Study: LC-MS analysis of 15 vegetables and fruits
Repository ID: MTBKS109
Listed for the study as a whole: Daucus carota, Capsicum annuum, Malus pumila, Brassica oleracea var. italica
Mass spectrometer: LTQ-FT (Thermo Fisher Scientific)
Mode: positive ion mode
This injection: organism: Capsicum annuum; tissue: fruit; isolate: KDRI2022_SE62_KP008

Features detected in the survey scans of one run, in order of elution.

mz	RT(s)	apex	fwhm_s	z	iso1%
711.322	3162	1.5e5	18	1	32
1134.048	3162	1.4e5	22	-	-
1001.286	3162	1.4e5	29	-	-
1487.741	3162	1.3e5	21	-	-
795.440	3162	1.2e5	25	-	-
549.269	3162	1.2e5	13	-	-
821.219	3162	1.1e5	16	-	-
567.279	3162	1.1e5	13	-	-
375.091	3162	1.1e5	20	-	-
429.124	3162	1.0e5	16	-	-
933.274	3162	1.0e5	11	1	38
931.379	3162	1.0e5	23	-	-
983.278	3162	8.1e4	14	-	-
747.342	3162	8.1e4	9	-	-
947.346	3162	7.8e4	18	-	-
727.317	3162	7.7e4	20	-	-
537.149	3162	4.9e4	21	-	-
877.554	3162	4.3e4	12	-	-
660.177	3162	3.8e4	26	-	-
391.285	3162	2.9e4	52	-	-
1135.527	3164	1.1e5	15	-	-
1051.520	3164	9.8e4	34	2	105
645.095	3164	5.8e4	20	-	-
452.139	3164	5.5e4	15	-	-
470.147	3164	5.3e4	16	-	-
699.354	3164	5.0e4	15	-	-
641.153	3164	4.7e4	21	-	-
629.131	3164	4.4e4	21	-	-
751.776	3164	4.1e4	22	-	-
771.236	3164	2.9e4	42	-	-
324.129	3168	2.2e5	28	-	-
1289.527	3168	1.6e5	14	-	-
1016.521	3168	1.5e5	15	2	124
431.279	3168	1.2e5	17	-	-
1143.513	3168	6.6e4	14	-	-
861.416	3168	5.4e4	20	-	-
1124.536	3171	7.9e4	12	-	-
1221.655	3171	7.1e4	12	-	-
614.264	3171	6.4e4	31	-	-
562.953	3171	5.9e4	73	-	-
955.481	3171	5.7e4	17	-	-
1132.040	3171	5.2e4	19	-	-
881.576	3171	4.9e4	20	-	-
1291.505	3171	4.0e4	19	-	-
755.381	3174	1.7e5	14	1	51
1205.691	3174	1.4e5	17	-	-
737.372	3174	9.1e4	14	-	-
1044.642	3174	7.3e4	50	-	-
880.568	3174	4.5e4	19	-	-
839.376	3174	3.4e4	18	-	-
624.374	3176	2.4e5	21	-	-
980.971	3176	2.1e5	19	2	106
1171.536	3176	1.8e5	20	1	61
703.228	3176	1.8e5	13	-	-
395.118	3176	1.6e5	19	1	23
988.955	3176	1.5e5	16	2	95
597.364	3176	1.2e5	13	1	36
1320.617	3176	1.1e5	13	-	-
689.213	3176	9.0e4	14	-	-
271.242	3176	8.4e4	36	-	-
748.639	3176	8.2e4	14	-	-
467.300	3176	7.9e4	18	-	-
485.311	3176	7.0e4	16	-	-
665.293	3176	6.9e4	10	-	-
417.299	3176	6.0e4	19	-	-
1334.584	3176	3.5e4	28	-	-
359.097	3176	3.4e4	34	-	-
676.594	3176	3.0e4	15	-	-
883.293	3179	2.3e5	16	1	34
306.154	3179	1.8e5	13	-	-
1202.715	3179	1.3e5	10	-	-
865.282	3179	7.5e4	13	-	-
293.123	3179	5.3e4	13	-	-
613.693	3179	4.5e4	41	-	-
659.637	3179	4.4e4	14	-	-
287.237	3179	2.4e4	13	-	-
741.406	3181	2.1e5	15	-	-
905.475	3181	9.4e4	11	1	52
595.348	3181	9.0e4	13	-	-
1052.542	3181	3.9e4	22	-	-
764.370	3184	1.6e5	24	-	-
1081.525	3187	2.4e5	14	-	-
627.339	3187	1.3e5	18	-	-
1008.518	3187	1.2e5	14	2	130
1016.511	3187	1.0e5	19	-	-
711.321	3187	8.3e4	39	1	60
1062.003	3189	1.8e5	11	2	76
1037.444	3189	1.4e5	35	-	-
915.287	3189	9.9e4	21	-	-
1066.414	3189	8.1e4	14	2	86
873.364	3189	6.2e4	24	-	-
750.989	3189	3.9e4	16	-	-
393.102	3192	2.6e5	19	-	-
1181.341	3192	2.4e5	21	1	48
895.555	3192	2.1e5	19	1	74
608.203	3192	1.8e5	58	1	30
1023.602	3192	1.5e5	16	1	64
848.443	3192	1.4e5	21	-	-
913.566	3192	1.4e5	16	-	-
771.378	3192	1.1e5	21	-	-
877.544	3192	1.1e5	16	-	-
1020.323	3192	1.0e5	15	-	-
713.336	3192	9.7e4	24	-	-
482.311	3192	9.4e4	16	-	-
607.311	3192	8.9e4	21	-	-
1221.679	3192	8.5e4	19	-	-
551.282	3192	7.7e4	20	-	-
429.123	3192	7.5e4	12	-	-
858.252	3192	6.6e4	15	-	-
231.050	3192	6.5e4	27	-	-
537.143	3192	6.2e4	26	-	-
841.114	3192	4.7e4	28	-	-
269.225	3192	4.1e4	23	-	-
573.460	3192	2.7e4	20	-	-
249.206	3192	2.6e4	41	-	-
893.402	3195	2.4e5	19	1	42
605.455	3195	1.4e5	12	-	-
875.393	3195	1.3e5	19	1	50
547.205	3195	5.9e4	19	-	-
858.383	3195	3.8e4	23	-	-
735.354	3195	2.7e4	12	-	-
739.389	3199	1.1e5	19	-	-
900.501	3199	6.9e4	13	-	-
665.373	3203	5.9e4	18	-	-
855.448	3203	5.0e4	12	-	-
207.159	3203	4.4e4	22	-	-
1009.344	3205	1.9e5	15	-	-
854.462	3205	1.0e5	15	-	-
1187.512	3205	8.9e4	15	1	66
611.601	3205	4.0e4	19	-	-
884.292	3205	3.9e4	18	-	-
751.767	3205	3.7e4	37	-	-
417.300	3208	2.3e5	15	1	29
309.118	3208	2.2e5	15	-	-
633.222	3208	1.7e5	19	-	-
651.235	3208	1.6e5	15	-	-
1112.997	3208	1.4e5	12	-	-
1107.522	3208	1.4e5	15	-	-
562.246	3208	1.1e5	18	-	-
725.411	3208	1.1e5	15	-	-
579.353	3208	8.2e4	12	-	-
924.490	3208	7.4e4	16	-	-
942.508	3208	7.2e4	19	-	-
273.097	3208	5.9e4	10	-	-
419.155	3208	5.2e4	10	-	-
610.567	3208	4.9e4	56	-	-
399.289	3208	4.8e4	15	-	-
1127.633	3208	3.9e4	19	-	-
920.787	3208	3.3e4	19	-	-
921.468	3211	2.4e5	15	-	-
781.296	3211	2.2e5	12	-	-
271.242	3211	2.1e5	18	-	-
1231.601	3211	1.8e5	12	-	-
581.369	3211	1.4e5	15	1	41
563.357	3211	1.3e5	15	-	-
1349.797	3211	1.3e5	18	-	-
667.228	3211	1.3e5	13	-	-
889.479	3211	1.1e5	12	-	-
451.306	3211	9.4e4	18	-	-
435.311	3211	8.8e4	12	-	-
793.424	3211	7.8e4	12	-	-
435.150	3211	7.1e4	15	-	-
615.792	3211	7.0e4	66	-	-
967.418	3211	6.6e4	79	-	-
581.208	3211	5.5e4	19	-	-
289.252	3211	5.3e4	12	-	-
1053.540	3211	5.3e4	18	-	-
325.113	3211	5.2e4	12	-	-
473.184	3211	5.1e4	15	-	-
561.340	3211	4.5e4	23	-	-
570.233	3214	2.0e5	18	2	62
583.290	3214	9.6e4	13	-	-
729.334	3216	6.6e4	16	-	-
709.306	3218	2.4e5	14	-	-
727.318	3218	1.5e5	14	1	39
762.358	3218	9.4e4	16	-	-
1038.440	3218	6.5e4	25	-	-
771.240	3218	6.1e4	25	-	-
691.297	3218	5.7e4	11	-	-
695.324	3218	5.4e4	58	-	-
845.386	3221	1.8e5	49	1	54
1081.524	3221	5.6e4	16	-	-
875.397	3221	5.6e4	16	1	61
980.508	3221	3.9e4	14	-	-
858.388	3221	3.0e4	26	-	-
1090.049	3224	1.2e5	16	-	-
985.410	3224	7.1e4	13	-	-
309.096	3228	7.0e4	13	-	-
1004.436	3228	6.3e4	18	-	-
467.300	3228	4.6e4	13	-	-
1221.672	3228	3.8e4	18	-	-
391.283	3228	3.8e4	40	-	-
1096.948	3230	1.4e5	15	-	-
594.335	3230	1.4e5	27	-	-
1205.699	3230	1.0e5	29	1	82
1097.484	3230	8.0e4	16	-	-
611.340	3230	6.2e4	39	1	41
269.226	3230	4.2e4	78	-	-
677.317	3230	2.6e4	23	-	-
1095.347	3232	2.6e5	15	-	-
897.965	3232	1.9e5	15	-	-
755.383	3232	1.8e5	35	1	39
933.295	3232	1.7e5	18	1	42
689.374	3232	1.5e5	15	-	-
1205.689	3232	1.4e5	32	1	59
487.165	3232	1.3e5	15	-	-
737.372	3232	1.1e5	35	1	45
1009.356	3232	1.0e5	16	-	-
917.428	3232	9.6e4	18	1	47
1187.689	3232	9.6e4	21	1	60
430.266	3232	9.3e4	25	-	-
881.575	3232	8.8e4	24	-	-
595.346	3232	8.8e4	21	-	-
613.359	3232	8.3e4	36	-	-
505.175	3232	8.1e4	15	-	-
717.507	3232	8.1e4	12	-	-
839.361	3232	6.3e4	27	1	35
863.565	3232	6.2e4	15	-	-
1183.496	3232	4.8e4	16	-	-
1010.345	3232	4.3e4	12	-	-
652.235	3232	3.6e4	12	-	-
898.546	3234	1.3e5	21	-	-
306.154	3234	8.7e4	12	-	-
915.287	3234	8.5e4	12	-	-
1003.438	3234	7.6e4	21	-	-
1079.496	3234	7.3e4	12	-	-
1096.278	3234	5.7e4	12	-	-
1203.715	3237	5.9e4	19	-	-
733.499	3237	4.4e4	25	-	-
1222.692	3237	3.4e4	18	-	-
198.185	3237	2.2e4	22	-	-
401.181	3240	2.3e5	15	-	-
991.351	3240	2.1e5	12	-	-
980.971	3240	1.9e5	17	2	112
1125.455	3240	1.7e5	10	-	-
988.955	3240	1.4e5	15	2	102
383.170	3240	1.3e5	12	-	-
677.175	3240	3.9e4	12	-	-
1471.728	3240	3.7e4	17	-	-
771.240	3242	2.1e5	12	-	-
1023.604	3242	1.8e5	15	1	56
591.315	3242	1.8e5	33	1	28
877.544	3242	1.4e5	16	-	-
614.268	3242	8.4e4	24	1	39
967.409	3242	8.3e4	29	-	-
1021.461	3242	7.0e4	27	-	-
855.354	3242	5.9e4	15	-	-
754.236	3242	5.0e4	12	-	-
576.324	3242	5.0e4	12	-	-
715.491	3242	4.9e4	20	-	-
1001.387	3242	4.5e4	20	-	-
1401.748	3244	2.1e5	10	1	78
913.566	3244	1.7e5	31	1	54
873.382	3244	8.2e4	10	-	-
687.356	3244	7.0e4	17	-	-
446.261	3244	3.7e4	9	-	-
1207.708	3244	3.3e4	17	-	-
1009.023	3247	1.8e5	13	-	-
469.211	3247	1.7e5	26	1	20
776.321	3247	9.7e4	13	-	-
757.395	3247	8.0e4	25	-	-
1021.992	3247	7.8e4	9	-	-
846.065	3247	3.7e4	17	-	-
770.432	3249	1.4e5	11	-	-
670.709	3249	7.6e4	88	-	-
1198.498	3249	6.4e4	17	-	-
971.977	3249	4.5e4	23	-	-
992.476	3251	1.4e5	20	-	-
559.186	3251	1.2e5	20	-	-
967.426	3251	7.2e4	16	-	-
789.225	3251	5.8e4	39	-	-
413.129	3253	2.0e5	20	-	-
539.161	3253	1.7e5	20	-	-
614.738	3253	1.5e5	150	-	-
1013.357	3253	1.5e5	18	-	-
309.118	3253	1.5e5	20	-	-
249.060	3253	1.4e5	48	-	-
505.154	3253	1.4e5	21	-	-
613.858	3253	1.3e5	23	-	-
1035.541	3253	1.1e5	18	1	54
617.230	3253	9.1e4	20	-	-
502.252	3253	8.3e4	23	-	-
561.344	3253	8.2e4	14	-	-
523.166	3253	7.6e4	14	-	-
863.427	3253	7.6e4	20	-	-
720.239	3253	7.2e4	25	-	-
341.086	3253	6.5e4	20	-	-
973.455	3253	6.0e4	23	-	-
699.365	3253	6.0e4	20	-	-
721.540	3255	2.6e5	14	1	37
725.411	3255	2.5e5	20	-	-
563.358	3255	2.4e5	18	1	37
359.097	3255	2.3e5	23	-	-
673.219	3255	2.3e5	36	-	-
435.310	3255	2.0e5	20	-	-
885.610	3255	1.9e5	12	-	-
377.108	3255	1.9e5	23	-	-
1317.600	3255	1.9e5	20	1	58
1013.656	3255	1.8e5	9	-	-
579.353	3255	1.8e5	18	-	-
707.399	3255	1.8e5	14	-	-
675.748	3255	1.8e5	139	-	-
289.252	3255	1.8e5	18	-	-
559.487	3255	1.8e5	16	1	56
858.250	3255	1.4e5	19	-	-
1031.668	3255	1.4e5	9	1	81
1047.660	3255	1.3e5	12	-	-
705.549	3255	1.2e5	12	-	-
521.150	3255	1.1e5	23	-	-
964.823	3255	1.0e5	75	-	-
541.477	3255	9.6e4	14	-	-
605.248	3255	6.2e4	24	-	-
751.769	3255	5.6e4	14	-	-
273.096	3255	5.2e4	10	-	-
991.474	3258	2.5e5	23	-	-
867.598	3258	2.4e5	14	1	57
455.176	3258	2.2e5	20	-	-
719.223	3258	2.1e5	25	-	-
760.448	3258	1.9e5	18	1	54
685.218	3258	1.8e5	23	-	-
1209.494	3258	1.5e5	18	-	-
1007.479	3258	1.4e5	19	-	-
667.207	3258	1.3e5	17	-	-
849.288	3258	1.1e5	12	-	-
739.548	3258	1.0e5	14	1	64
1010.485	3258	9.2e4	12	-	-
399.289	3258	8.9e4	14	-	-
1045.640	3258	8.4e4	16	-	-
418.259	3258	7.7e4	10	-	-
615.791	3258	7.2e4	68	-	-
614.395	3258	4.8e4	18	-	-
433.296	3258	4.3e4	21	-	-
866.286	3260	1.4e5	25	-	-
839.209	3260	1.3e5	27	-	-
290.087	3260	9.7e4	42	-	-
231.050	3260	5.6e4	28	-	-
697.339	3263	1.1e5	17	-	-
907.491	3263	9.2e4	18	-	-
841.123	3263	6.1e4	52	-	-
501.267	3263	5.8e4	17	-	-
816.440	3266	1.7e5	11	-	-
747.088	3269	1.4e5	73	-	-
671.963	3269	1.1e5	75	-	-
830.223	3269	8.0e4	14	-	-
562.953	3269	8.0e4	41	-	-
854.467	3269	7.0e4	20	-	-
847.071	3269	6.3e4	45	-	-
829.659	3269	5.3e4	20	-	-
748.642	3272	1.3e5	69	-	-
861.549	3272	1.2e5	14	-	-
1021.448	3272	8.5e4	30	-	-
613.351	3272	6.9e4	33	-	-
1124.114	3272	6.9e4	33	-	-
610.565	3272	6.5e4	59	-	-
1183.505	3272	4.4e4	17	-	-
877.549	3274	2.0e5	20	1	60
591.317	3274	1.6e5	17	1	30
497.113	3274	1.3e5	17	-	-
985.892	3274	1.2e5	17	-	-
756.391	3274	9.9e4	20	-	-
301.216	3274	9.9e4	14	-	-
959.676	3274	8.7e4	64	-	-
659.166	3274	7.4e4	62	-	-
677.178	3274	7.1e4	48	-	-
733.504	3274	6.1e4	14	-	-
764.369	3277	1.9e5	14	-	-
446.150	3277	1.9e5	23	-	-
985.408	3277	1.4e5	17	-	-
768.414	3277	1.1e5	24	-	-
479.104	3277	7.8e4	50	-	-
1004.453	3277	6.9e4	17	-	-
1221.695	3277	6.4e4	26	-	-
1054.003	3280	2.1e5	30	2	106
1061.983	3280	1.2e5	27	2	117
1009.345	3280	1.2e5	13	-	-
1494.851	3280	9.6e4	12	-	-
1063.502	3280	6.7e4	33	-	-
585.307	3283	1.4e5	13	-	-
776.322	3283	7.8e4	19	-	-
577.337	3286	2.4e5	22	1	32
935.495	3286	9.4e4	13	2	109
833.425	3286	6.3e4	16	-	-
934.297	3286	5.4e4	30	-	-
1472.736	3286	5.4e4	24	-	-
875.388	3290	7.5e4	21	-	-
873.384	3290	7.5e4	19	-	-
1212.982	3290	5.2e4	19	-	-
395.258	3290	4.2e4	22	-	-
625.337	3294	2.3e5	16	-	-
582.275	3294	2.1e5	19	-	-
741.403	3294	1.8e5	19	1	37
1181.346	3294	1.8e5	27	1	42
353.122	3294	1.6e5	13	-	-
949.481	3294	1.1e5	13	-	-
413.268	3294	9.0e4	22	-	-
803.419	3294	8.6e4	13	-	-
882.578	3294	7.9e4	35	-	-
855.376	3294	7.9e4	13	-	-
613.686	3294	3.8e4	26	-	-
305.102	3296	2.5e5	15	-	-
